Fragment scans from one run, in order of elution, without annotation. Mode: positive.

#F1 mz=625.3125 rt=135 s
m/z (Th)	281.134	283.109	308.154	321.121	326.169	364.182	365.132	407.189	425.199	450.941	544.276	544.797	562.292	625.312
abundance	10.09	10.55	10.32	13.07	8.95	14.22	22.25	13.54	14.67	13.76	9.41	9.63	9.63	100.00

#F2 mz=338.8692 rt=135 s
m/z (Th)	120.082	129.100	143.116	169.098	171.113	186.126	201.127	271.086	327.214	332.965	336.956	337.103	337.203	338.870
abundance	3.60	6.53	4.67	5.47	3.87	5.20	4.93	4.00	3.73	3.73	6.13	100.00	11.33	18.13

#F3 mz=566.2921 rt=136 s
m/z (Th)	251.123	279.124	321.728	337.105	338.103	339.159	365.128	366.120	369.963	383.157	406.193	452.927	564.126	566.291
abundance	27.83	5.50	5.67	6.20	5.32	6.56	10.46	6.56	5.32	7.27	5.67	5.32	5.32	100.00

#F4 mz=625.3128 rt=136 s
m/z (Th)	129.105	218.091	283.119	283.151	311.151	322.104	337.103	343.112	366.193	425.211	491.253	508.263	623.309	625.310
abundance	5.75	5.90	5.61	10.03	6.34	5.75	6.05	6.63	9.59	7.97	6.34	6.49	6.79	100.00

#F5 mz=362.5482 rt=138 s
m/z (Th)	105.033	129.101	143.118	163.074	164.077	171.113	186.126	214.118	229.117	252.145	272.085	301.149	343.150	344.158
abundance	15.59	8.19	21.97	100.00	17.98	19.68	3.50	3.59	6.49	4.20	3.90	3.50	7.29	6.09

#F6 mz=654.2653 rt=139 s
m/z (Th)	210.043	234.143	269.096	291.041	294.096	337.103	338.106	339.128	406.143	409.188	616.993	636.990	652.268	654.265
abundance	9.75	7.50	8.50	7.50	9.75	31.01	14.50	13.24	10.25	8.25	7.75	7.75	11.25	100.00

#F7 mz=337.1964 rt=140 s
m/z (Th)	129.069	147.071	149.060	173.126	187.094	202.132	239.146	285.720	298.066	302.151	316.695	319.663	335.180	337.196
abundance	24.24	26.26	27.27	28.28	27.27	27.27	26.26	27.27	29.29	30.30	27.27	25.25	32.32	100.00

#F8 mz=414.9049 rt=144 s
m/z (Th)	95.090	129.102	148.060	157.095	228.131	239.149	254.096	289.107	299.200	321.190	357.204	362.101	413.188	414.905
abundance	8.80	18.86	11.32	12.89	11.00	13.52	8.49	8.80	12.27	9.12	10.69	12.89	17.30	100.00

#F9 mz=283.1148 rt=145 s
m/z (Th)	145.120	163.076	179.041	180.072	197.090	222.114	227.123	249.145	250.125	265.137	267.155	273.112	281.133	283.115
abundance	22.77	17.23	14.45	23.89	13.88	13.88	16.66	16.11	13.88	29.43	18.33	13.88	50.56	100.00

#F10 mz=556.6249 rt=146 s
m/z (Th)	110.072	129.101	217.084	253.093	301.125	325.157	329.138	347.146	348.145	352.161	365.132	411.709	554.798	556.623
abundance	4.62	5.78	4.20	4.73	3.99	4.31	3.99	9.56	5.04	6.20	7.67	4.52	4.52	100.00

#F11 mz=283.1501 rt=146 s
m/z (Th)	122.062	123.048	189.136	205.051	205.130	221.129	222.123	227.075	251.084	255.153	265.139	281.074	281.136	283.152
abundance	6.00	5.55	5.55	6.67	5.55	5.55	5.78	5.33	5.33	6.00	31.57	5.78	10.22	100.00

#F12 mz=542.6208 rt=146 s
m/z (Th)	129.101	151.037	159.113	165.050	187.106	205.080	221.075	255.097	283.150	285.095	495.987	497.259	513.775	542.620
abundance	12.36	9.89	19.78	7.97	9.06	11.54	10.71	7.69	40.10	7.69	9.34	8.52	7.97	100.00

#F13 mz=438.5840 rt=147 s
m/z (Th)	129.101	143.119	171.111	173.136	181.047	186.122	253.112	281.198	299.211	305.099	331.946	389.215	415.243	419.165
abundance	50.40	59.97	100.00	23.19	32.80	57.60	22.39	30.39	29.61	33.59	23.99	29.61	36.00	31.19

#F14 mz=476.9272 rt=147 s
m/z (Th)	129.102	134.044	143.115	163.074	171.113	195.112	233.115	355.168	372.185	466.555	468.481	474.009	474.581	476.929
abundance	29.20	26.49	28.66	27.04	43.78	15.68	20.00	16.22	16.76	16.22	18.92	18.38	16.76	100.00

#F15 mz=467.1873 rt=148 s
m/z (Th)	122.076	123.045	132.104	148.037	149.060	181.053	183.061	238.060	267.116	267.149	283.147	323.006	459.748	467.189
abundance	13.56	8.47	7.91	7.34	12.43	7.63	7.63	7.63	10.74	12.71	10.45	7.34	7.63	100.00

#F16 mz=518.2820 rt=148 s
m/z (Th)	110.067	129.101	171.078	186.124	283.147	285.160	352.159	378.110	496.041	507.208	516.311	516.573	516.752	518.281
abundance	7.38	19.87	6.56	6.56	8.20	7.38	6.76	6.97	9.63	7.79	9.22	7.17	7.58	100.00

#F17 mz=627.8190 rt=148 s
m/z (Th)	110.068	265.140	267.162	283.151	284.153	325.154	365.136	369.189	464.182	477.166	518.611	579.291	626.008	627.819
abundance	15.89	16.32	15.89	88.28	17.99	17.15	54.83	14.65	17.99	14.22	19.67	14.22	13.81	100.00

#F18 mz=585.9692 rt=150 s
m/z (Th)	106.048	110.069	129.100	186.124	199.071	217.079	243.140	270.144	325.189	343.198	352.155	385.250	480.220	585.970
abundance	3.82	3.37	6.75	4.28	3.52	3.02	2.62	3.42	2.62	3.32	2.77	2.62	3.88	100.00

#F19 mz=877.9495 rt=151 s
m/z (Th)	579.154	598.326	608.660	676.341	727.821	767.907	770.777	813.410	825.432	866.452	869.439	872.439	874.560	877.945
abundance	13.23	11.40	12.50	12.50	10.66	12.50	11.40	11.03	13.96	13.60	11.03	11.77	11.40	100.00

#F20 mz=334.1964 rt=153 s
m/z (Th)	105.033	106.036	147.078	149.059	150.062	151.069	155.108	160.132	173.126	175.069	247.162	315.115	316.186	317.109
abundance	36.91	10.47	14.92	100.00	43.97	9.95	7.59	34.30	9.95	19.37	19.37	9.69	7.86	10.47

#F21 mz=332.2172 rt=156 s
m/z (Th)	105.032	106.036	120.079	137.056	149.059	150.061	167.067	173.128	177.009	197.090	201.121	245.186	251.136	263.119
abundance	31.49	3.30	2.77	3.94	100.00	10.96	4.36	35.74	3.09	3.09	14.78	7.56	2.87	3.19

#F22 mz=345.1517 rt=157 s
m/z (Th)	105.033	106.037	132.038	163.074	164.078	181.048	185.164	186.160	191.063	195.063	213.160	310.211	343.137	345.150
abundance	16.93	4.15	2.20	32.54	5.77	2.20	8.04	4.02	2.46	3.18	4.99	2.27	2.46	100.00

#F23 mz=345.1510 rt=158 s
m/z (Th)	105.033	106.036	163.075	164.077	185.165	211.074	213.158	214.163	225.090	235.068	245.182	263.123	309.106	345.151
abundance	10.38	2.36	38.94	4.41	13.07	7.07	8.25	3.00	1.75	1.68	1.85	1.99	2.49	100.00

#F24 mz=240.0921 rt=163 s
m/z (Th)	104.056	113.023	120.081	121.085	125.025	163.075	163.112	166.087	192.101	193.106	205.119	207.098	238.010	240.090
abundance	19.78	14.70	100.00	25.42	14.70	36.17	17.52	24.87	23.73	14.70	21.48	20.35	14.70	96.07

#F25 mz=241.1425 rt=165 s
m/z (Th)	99.043	107.085	121.084	125.094	129.051	179.106	183.102	207.062	207.101	207.136	225.076	239.087	239.116	241.143
abundance	29.88	13.88	14.59	21.00	18.15	19.93	19.57	66.55	34.86	14.94	16.02	100.00	18.15	17.80

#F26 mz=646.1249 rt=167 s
m/z (Th)	129.101	132.100	149.057	181.047	271.093	297.137	307.151	315.120	337.108	343.126	365.134	399.194	484.337	646.122
abundance	16.32	5.62	7.68	6.72	8.78	6.04	12.35	6.86	6.86	6.17	14.27	5.76	5.76	100.00

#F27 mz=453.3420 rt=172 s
m/z (Th)	98.973	100.111	120.080	167.067	182.152	227.087	235.103	239.087	240.002	287.069	435.333	436.329	451.229	453.342
abundance	5.44	11.71	7.32	5.65	10.46	10.88	6.07	11.30	6.27	6.70	7.74	11.30	10.04	100.00

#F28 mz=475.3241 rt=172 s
m/z (Th)	114.057	165.020	181.048	192.092	199.074	206.071	221.114	245.064	253.093	297.145	328.215	413.498	464.252	475.325
abundance	7.34	6.52	11.14	6.52	7.34	6.79	7.34	10.05	7.07	8.15	7.07	7.07	8.97	100.00

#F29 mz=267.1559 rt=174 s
m/z (Th)	121.031	144.866	145.103	163.110	182.106	187.069	189.130	201.086	215.101	233.125	249.112	249.143	265.140	267.156
abundance	4.42	4.27	4.27	4.11	4.58	4.58	4.11	4.58	4.11	5.37	8.69	7.58	17.38	100.00

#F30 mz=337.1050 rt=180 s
m/z (Th)	107.041	132.041	146.089	164.112	211.165	216.108	219.088	235.178	245.135	295.091	335.103	335.144	335.178	337.103
abundance	4.57	5.12	4.57	4.57	4.93	6.03	4.57	5.12	5.85	4.93	5.48	6.03	13.16	100.00

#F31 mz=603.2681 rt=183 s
m/z (Th)	189.041	191.040	209.048	227.058	228.058	245.069	246.071	263.079	264.081	365.137	415.163	416.167	417.170	433.175
abundance	2.91	2.20	23.75	35.47	4.37	42.21	6.32	17.64	3.62	2.45	100.00	19.09	4.62	4.91

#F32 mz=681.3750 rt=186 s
m/z (Th)	163.074	307.149	337.103	337.161	337.198	338.107	339.122	341.181	365.135	365.194	366.137	367.150	679.363	681.375
abundance	7.09	16.64	42.07	7.86	7.40	21.11	5.86	6.63	100.00	7.86	17.87	5.55	7.40	10.48

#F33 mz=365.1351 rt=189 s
m/z (Th)	111.081	149.057	150.069	153.052	165.089	243.093	248.137	272.121	295.217	295.846	329.163	329.217	363.182	365.134
abundance	3.18	4.41	3.43	3.55	3.06	4.28	4.90	3.92	3.18	3.18	3.92	5.14	5.51	100.00

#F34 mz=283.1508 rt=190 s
m/z (Th)	101.061	151.072	161.060	181.126	189.128	209.114	223.123	247.135	249.139	253.085	263.159	269.143	281.178	283.151
abundance	5.91	5.50	7.13	5.70	6.52	6.93	5.91	8.15	5.70	33.59	6.52	10.18	5.70	100.00

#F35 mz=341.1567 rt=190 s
m/z (Th)	105.032	106.035	111.081	139.079	163.074	164.077	165.091	181.049	267.154	323.185	325.085	339.180	339.214	341.157
abundance	97.90	23.34	9.75	10.11	100.00	10.80	12.89	24.39	14.64	12.89	11.15	10.46	12.89	72.80

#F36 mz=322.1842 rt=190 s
m/z (Th)	111.041	127.073	153.087	155.071	173.082	192.065	217.103	235.093	261.134	267.081	302.210	305.157	306.159	307.165
abundance	8.53	10.40	6.93	11.20	10.93	6.93	6.93	8.26	12.81	6.93	7.46	100.00	18.40	9.60

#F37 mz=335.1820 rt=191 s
m/z (Th)	105.033	139.108	149.057	149.095	150.061	201.034	239.045	251.139	275.090	301.180	319.155	333.103	333.131	335.181
abundance	11.18	7.25	33.23	8.46	35.96	8.46	7.55	10.27	7.86	13.89	9.97	8.15	7.55	100.00

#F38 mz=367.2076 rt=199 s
m/z (Th)	195.099	207.094	210.101	251.124	252.127	265.135	291.159	309.109	309.165	341.132	349.199	365.135	365.192	367.209
abundance	7.20	5.78	4.37	37.79	4.51	6.06	7.76	4.37	22.71	4.94	8.75	100.00	24.26	85.74

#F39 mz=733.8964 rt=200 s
m/z (Th)	181.043	187.072	339.186	391.180	393.226	407.206	411.707	447.759	452.223	480.227	575.298	579.293	732.379	733.897
abundance	5.99	4.28	4.64	6.48	4.52	8.92	4.77	6.36	4.52	5.01	4.77	4.52	9.29	100.00

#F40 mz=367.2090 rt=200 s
m/z (Th)	141.070	191.115	233.128	251.124	252.130	279.105	293.129	309.167	319.286	331.182	347.185	365.136	365.192	367.209
abundance	3.81	3.81	3.81	25.27	6.79	3.67	4.08	14.94	3.81	4.21	4.35	100.00	29.76	73.78

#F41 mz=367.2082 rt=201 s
m/z (Th)	149.062	167.067	209.116	251.124	252.127	265.145	291.158	293.139	309.168	310.170	349.194	365.135	365.192	367.208
abundance	3.60	4.97	3.73	14.90	8.94	4.72	6.09	4.97	12.30	4.22	3.85	100.00	11.30	62.60

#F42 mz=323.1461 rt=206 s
m/z (Th)	95.084	125.096	128.060	149.099	153.070	167.141	171.115	179.105	181.047	223.130	271.180	307.193	321.172	323.144
abundance	8.41	7.79	7.48	7.79	7.79	7.48	7.79	9.34	7.48	13.09	9.34	9.34	7.79	100.00

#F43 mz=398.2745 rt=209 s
m/z (Th)	103.076	129.091	133.087	147.100	155.105	173.118	177.112	181.135	191.128	381.247	382.248	383.254	396.235	398.271
abundance	32.37	31.49	12.54	35.86	10.50	32.64	11.66	8.45	14.28	25.66	10.21	10.78	12.24	100.00

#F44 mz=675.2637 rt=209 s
m/z (Th)	137.060	151.038	152.041	161.064	163.073	169.047	295.080	313.092	314.088	327.157	337.102	345.165	365.136	415.227
abundance	15.23	100.00	11.55	12.29	17.20	15.72	11.79	60.21	20.89	13.27	17.93	13.27	35.38	14.00

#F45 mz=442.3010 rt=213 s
m/z (Th)	103.073	129.091	147.100	173.116	177.113	191.125	227.132	233.077	265.154	279.177	391.245	425.273	439.255	442.301
abundance	21.91	8.64	30.57	15.28	12.96	5.87	5.71	4.63	5.09	5.09	4.47	12.35	4.63	100.00

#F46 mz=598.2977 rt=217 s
m/z (Th)	108.059	146.082	184.072	185.075	213.109	253.131	321.193	366.206	370.724	401.207	424.985	515.629	596.341	598.298
abundance	8.50	7.48	52.59	8.25	10.31	7.48	10.05	10.05	7.21	7.48	9.02	7.21	10.05	100.00

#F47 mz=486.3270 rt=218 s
m/z (Th)	103.076	117.091	129.092	133.084	147.102	173.113	177.109	191.129	221.142	425.171	453.279	469.300	470.300	486.328
abundance	9.16	4.53	3.74	11.63	7.09	11.04	5.91	3.05	4.73	3.35	4.63	11.63	2.96	100.00

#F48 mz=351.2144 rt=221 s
m/z (Th)	93.069	109.066	121.082	149.096	201.068	204.090	217.082	225.154	297.222	332.189	332.229	335.240	349.195	351.212
abundance	7.55	4.36	4.19	4.70	4.03	4.03	3.86	4.36	4.19	4.03	4.36	4.70	21.31	100.00

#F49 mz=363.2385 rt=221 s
m/z (Th)	93.069	105.034	106.034	129.088	163.075	164.079	165.080	195.098	203.140	217.141	309.204	310.209	345.226	361.163
abundance	13.06	25.68	40.55	19.82	100.00	45.95	14.42	16.21	13.96	39.65	17.11	14.42	24.33	18.02

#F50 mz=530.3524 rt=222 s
m/z (Th)	103.074	117.092	133.084	147.101	217.078	235.149	302.109	461.257	493.296	497.327	511.270	513.329	527.239	530.351
abundance	7.69	7.88	6.19	16.70	10.13	6.57	5.25	5.25	6.00	6.38	6.76	8.26	5.63	100.00

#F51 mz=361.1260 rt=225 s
m/z (Th)	105.033	123.042	163.075	164.078	167.069	168.073	291.188	307.183	309.211	325.204	327.204	329.096	330.103	359.201
abundance	33.72	1.78	100.00	10.66	1.83	1.63	1.73	2.76	1.68	2.12	2.91	4.39	1.68	3.80

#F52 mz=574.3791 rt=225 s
m/z (Th)	103.074	129.088	147.074	147.100	159.114	173.116	193.163	217.140	235.154	254.109	365.136	557.341	558.352	574.377
abundance	5.32	8.22	4.65	8.72	3.07	7.64	3.82	3.24	3.07	3.16	16.36	6.89	3.41	100.00

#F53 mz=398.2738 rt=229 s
m/z (Th)	103.074	106.074	113.059	143.108	147.100	148.097	191.128	223.129	268.131	279.158	293.001	349.213	365.195	398.275
abundance	61.67	7.78	7.78	7.78	68.55	8.39	8.08	11.38	9.58	10.48	8.69	8.69	14.37	100.00

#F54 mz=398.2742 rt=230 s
m/z (Th)	103.074	104.081	125.097	127.105	131.107	147.102	165.086	191.125	235.153	347.222	363.218	365.228	379.205	398.272
abundance	59.18	11.60	9.86	6.96	7.16	66.75	8.12	8.51	7.35	9.28	8.32	8.70	8.32	100.00

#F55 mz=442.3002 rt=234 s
m/z (Th)	103.075	121.101	147.100	148.103	163.110	191.126	211.159	235.128	254.144	275.120	327.279	392.253	409.251	442.299
abundance	30.40	5.93	23.71	5.93	6.88	7.84	5.55	6.69	5.55	7.26	5.55	6.50	7.46	100.00

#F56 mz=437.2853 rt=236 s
m/z (Th)	93.069	122.084	144.088	147.112	167.103	219.064	227.122	232.097	235.129	261.155	405.244	413.712	435.266	437.285
abundance	7.23	7.83	9.03	7.53	7.23	7.53	7.53	8.44	7.83	7.83	8.44	9.34	36.13	100.00

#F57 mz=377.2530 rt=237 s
m/z (Th)	107.086	125.095	143.105	149.056	199.129	217.140	218.143	285.210	341.206	341.231	359.242	360.244	361.241	375.172
abundance	16.74	10.36	20.32	13.75	7.37	41.04	7.77	7.77	7.77	11.35	100.00	24.50	10.56	8.97

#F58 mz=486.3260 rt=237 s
m/z (Th)	103.075	111.085	117.090	147.100	151.084	191.131	215.183	271.091	279.182	409.799	467.303	483.212	484.292	486.326
abundance	14.39	5.68	4.79	24.33	5.15	4.79	4.97	9.59	5.33	5.15	5.15	7.10	6.75	100.00

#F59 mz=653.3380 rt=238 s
m/z (Th)	107.047	132.101	141.066	141.091	159.075	167.069	229.118	245.074	337.102	338.105	339.119	343.196	651.364	653.339
abundance	16.81	20.17	19.75	17.65	27.73	21.85	17.22	17.22	69.73	24.37	40.75	17.65	25.22	100.00

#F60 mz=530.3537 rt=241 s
m/z (Th)	103.076	111.045	135.076	143.108	147.101	226.087	261.110	297.692	415.157	461.322	477.272	511.205	527.246	530.352
abundance	9.64	5.30	4.34	7.23	13.73	3.74	5.66	3.74	4.22	7.71	3.98	3.98	3.85	100.00

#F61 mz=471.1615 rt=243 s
m/z (Th)	131.081	139.049	139.076	155.069	227.123	246.070	261.104	277.241	291.197	303.071	437.265	468.268	469.265	471.161
abundance	3.20	3.20	3.78	3.35	3.49	3.64	7.14	3.78	3.49	3.35	4.66	6.11	4.37	100.00

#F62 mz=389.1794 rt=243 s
m/z (Th)	123.081	132.082	149.094	151.051	167.107	205.128	209.115	223.133	294.175	333.240	351.216	355.210	371.204	389.179
abundance	9.96	10.79	13.70	10.38	17.02	10.79	14.53	10.38	15.77	11.21	15.36	15.36	24.49	100.00

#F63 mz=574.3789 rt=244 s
m/z (Th)	103.075	109.062	118.092	131.099	133.087	147.101	261.108	262.110	335.147	336.178	337.103	338.106	517.315	574.379
abundance	16.17	9.70	7.82	7.82	12.67	18.05	50.68	15.64	8.62	7.82	56.05	20.21	9.70	100.00

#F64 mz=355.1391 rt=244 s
m/z (Th)	107.087	115.084	119.088	155.068	163.030	175.115	211.131	228.006	236.080	239.124	261.136	273.064	321.208	355.140
abundance	7.46	8.74	6.18	27.29	10.02	6.61	10.45	6.40	100.00	7.89	7.46	6.61	8.53	14.93

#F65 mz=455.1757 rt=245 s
m/z (Th)	236.079	237.118	247.132	261.105	263.109	268.167	284.176	299.152	314.110	331.132	335.189	367.099	435.219	453.208
abundance	9.39	11.02	9.80	16.74	9.39	12.25	10.21	9.80	9.39	9.80	9.39	9.80	10.21	100.00

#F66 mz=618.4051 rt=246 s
m/z (Th)	103.075	104.109	105.068	147.104	155.061	155.107	294.176	377.226	379.174	381.107	423.249	561.341	585.286	618.404
abundance	8.70	7.01	9.34	7.64	6.16	8.07	7.01	7.22	7.86	9.55	10.83	7.01	6.16	100.00

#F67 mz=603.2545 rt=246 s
m/z (Th)	121.103	129.102	132.099	133.089	183.104	226.112	245.132	261.108	262.112	365.135	365.187	366.140	367.141	549.359
abundance	6.64	17.96	6.29	6.29	7.72	8.62	7.36	24.78	7.54	100.00	6.64	21.90	11.67	7.54

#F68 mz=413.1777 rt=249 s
m/z (Th)	110.071	169.085	175.111	205.164	297.167	321.083	357.229	359.226	361.235	362.233	379.240	393.261	411.223	413.177
abundance	4.72	6.19	5.70	4.72	11.89	4.72	6.68	5.21	5.21	8.96	5.21	6.84	5.05	100.00

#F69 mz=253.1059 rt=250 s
m/z (Th)	105.034	117.091	149.059	151.145	163.074	166.097	179.147	194.087	196.095	208.177	214.122	217.109	221.114	251.117
abundance	21.42	15.99	26.20	10.21	100.00	9.52	9.19	9.52	11.22	9.52	18.71	9.19	16.32	9.86

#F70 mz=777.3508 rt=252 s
m/z (Th)	105.069	107.045	141.069	169.100	216.146	263.087	339.211	377.237	437.173	457.427	543.259	607.395	757.674	777.350
abundance	8.11	6.12	6.79	6.29	5.80	5.96	9.94	5.80	7.12	5.96	7.12	6.12	7.29	100.00

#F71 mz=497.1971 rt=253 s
m/z (Th)	259.094	261.108	262.116	295.196	437.207	443.311	444.315	494.231	494.314	495.219	495.237	495.246	495.300	497.199
abundance	64.84	100.00	15.33	10.54	10.22	11.50	12.78	9.58	11.82	16.93	10.22	13.42	12.78	70.95

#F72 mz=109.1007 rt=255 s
m/z (Th)	107.085	109.101
abundance	15.86	100.00

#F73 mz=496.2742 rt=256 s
m/z (Th)	111.043	155.070	157.084	173.081	201.112	217.106	261.110	263.148	264.147	417.208	418.212	433.205	434.212	479.247
abundance	26.76	51.03	39.14	16.16	52.29	91.41	45.97	100.00	30.81	22.47	15.15	56.54	15.41	29.30

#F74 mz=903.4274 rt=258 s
m/z (Th)	227.059	243.131	245.070	263.080	299.210	301.096	307.116	455.225	471.189	472.189	473.201	830.296	881.464	903.425
abundance	19.38	15.50	25.20	23.65	24.80	34.50	15.50	18.60	100.00	14.34	15.11	17.83	16.28	40.70

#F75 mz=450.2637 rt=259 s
m/z (Th)	98.105	179.099	227.125	233.076	245.136	247.156	271.197	357.199	397.216	398.222	415.231	416.238	433.202	448.238
abundance	8.87	8.87	56.64	10.24	23.21	9.22	8.87	8.87	18.77	9.56	100.00	25.59	16.38	11.94

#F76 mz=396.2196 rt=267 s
m/z (Th)	153.092	161.133	183.100	185.119	192.015	198.023	206.030	209.120	251.161	288.205	319.183	345.244	348.200	396.219
abundance	7.51	6.99	12.18	11.66	6.99	6.99	11.91	6.99	7.25	7.25	7.25	11.66	12.70	100.00

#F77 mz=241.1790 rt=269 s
m/z (Th)	90.876	105.032	107.085	123.081	125.056	125.096	143.106	147.064	163.074	164.078	165.077	194.165	223.166	239.086
abundance	6.54	51.56	10.47	6.54	7.33	11.52	10.99	8.90	100.00	32.47	7.86	6.81	6.81	19.63

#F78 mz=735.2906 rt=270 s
m/z (Th)	145.098	220.078	245.136	333.205	389.150	393.219	471.701	691.295	701.361	714.312	715.321	731.348	732.348	735.292
abundance	6.99	5.98	4.81	4.67	5.69	4.81	4.67	6.71	5.69	9.04	5.39	5.10	5.39	100.00

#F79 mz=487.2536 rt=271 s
m/z (Th)	121.066	127.034	139.110	195.108	227.126	228.133	243.122	245.137	261.108	299.146	300.155	451.231	469.241	470.245
abundance	12.82	10.32	9.61	13.88	67.63	16.37	13.88	44.12	19.93	46.26	12.10	28.83	100.00	26.68

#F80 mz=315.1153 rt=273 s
m/z (Th)	105.032	106.035	121.062	149.059	150.061	217.094	225.090	279.201	281.138	281.207	295.194	295.232	297.203	313.159
abundance	21.91	7.10	5.07	100.00	12.78	4.87	5.07	9.53	5.27	7.51	5.48	12.57	9.94	7.51

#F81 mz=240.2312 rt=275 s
m/z (Th)	105.033	106.038	107.086	127.040	131.088	141.023	147.122	163.074	164.078	195.055	199.082	222.147	230.030	240.230
abundance	50.83	8.23	5.06	5.91	5.48	4.85	5.48	89.89	14.34	6.54	5.91	5.06	5.91	100.00

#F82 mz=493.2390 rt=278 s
m/z (Th)	163.079	171.115	181.124	193.127	203.136	340.128	388.232	402.222	461.286	473.369	490.267	491.267	491.298	493.242
abundance	7.26	12.37	11.29	7.53	7.26	7.53	7.53	11.02	8.06	10.22	11.83	17.47	12.37	100.00

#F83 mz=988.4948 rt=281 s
m/z (Th)	147.083	155.069	217.104	261.184	389.191	433.217	473.192	479.301	520.204	705.152	865.405	971.475	983.768	988.494
abundance	35.96	100.00	61.43	27.20	27.20	27.20	28.08	36.84	25.44	29.83	30.71	28.08	25.44	74.56

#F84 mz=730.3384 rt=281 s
m/z (Th)	155.068	173.082	217.106	219.075	261.131	281.110	325.137	433.205	477.236	607.234	713.316	714.317	715.318	730.348
abundance	31.96	14.39	10.49	35.86	11.46	10.24	16.59	31.71	10.49	19.02	100.00	26.10	20.97	21.70

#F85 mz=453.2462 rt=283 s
m/z (Th)	105.066	119.082	227.122	230.036	249.149	277.144	295.193	335.254	345.122	365.210	367.104	451.232	451.267	453.244
abundance	7.81	8.44	14.06	7.81	8.12	8.12	8.44	7.81	7.81	8.75	8.12	10.00	17.50	100.00

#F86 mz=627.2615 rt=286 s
m/z (Th)	149.098	150.098	211.165	219.135	274.063	337.100	366.134	371.245	571.234	607.294	625.249	625.318	625.405	627.262
abundance	3.37	3.73	3.13	3.61	3.37	4.45	3.73	3.25	3.61	4.57	3.61	8.54	4.21	100.00

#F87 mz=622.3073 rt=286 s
m/z (Th)	111.046	155.068	173.079	177.162	203.142	337.106	402.220	567.317	605.279	606.282	607.289	619.387	620.382	622.308
abundance	11.31	32.15	14.14	15.91	11.66	20.14	11.31	12.01	100.00	35.69	13.43	12.72	12.01	74.22

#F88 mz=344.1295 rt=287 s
m/z (Th)	105.033	145.016	155.069	156.074	163.026	163.075	164.078	251.077	252.081	255.059	273.068	309.198	327.215	344.129
abundance	27.66	8.81	21.35	4.98	6.49	50.88	9.97	16.02	3.65	4.54	8.18	6.85	4.71	100.00

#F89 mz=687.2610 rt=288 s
m/z (Th)	107.082	110.080	119.084	215.095	228.152	344.657	403.237	422.739	547.767	558.380	630.379	685.261	685.423	687.262
abundance	11.53	8.77	7.27	7.02	7.52	7.27	7.27	7.02	7.27	6.77	7.02	7.27	8.02	100.00

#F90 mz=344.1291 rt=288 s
m/z (Th)	105.033	139.005	155.069	163.031	163.075	164.079	181.063	196.092	251.077	307.187	309.202	311.221	342.163	344.130
abundance	50.93	3.34	7.89	5.75	100.00	23.40	3.48	3.61	3.61	4.81	5.08	4.28	4.28	41.04

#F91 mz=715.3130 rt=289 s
m/z (Th)	125.094	135.118	155.067	263.080	288.291	335.219	351.210	389.244	472.656	599.397	605.288	608.931	712.379	715.314
abundance	6.06	6.06	11.11	6.06	21.22	7.07	7.48	7.48	6.06	7.48	5.86	6.46	6.87	100.00

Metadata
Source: Homo sapiens
Mass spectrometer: maXis
Material: skin swab
Study: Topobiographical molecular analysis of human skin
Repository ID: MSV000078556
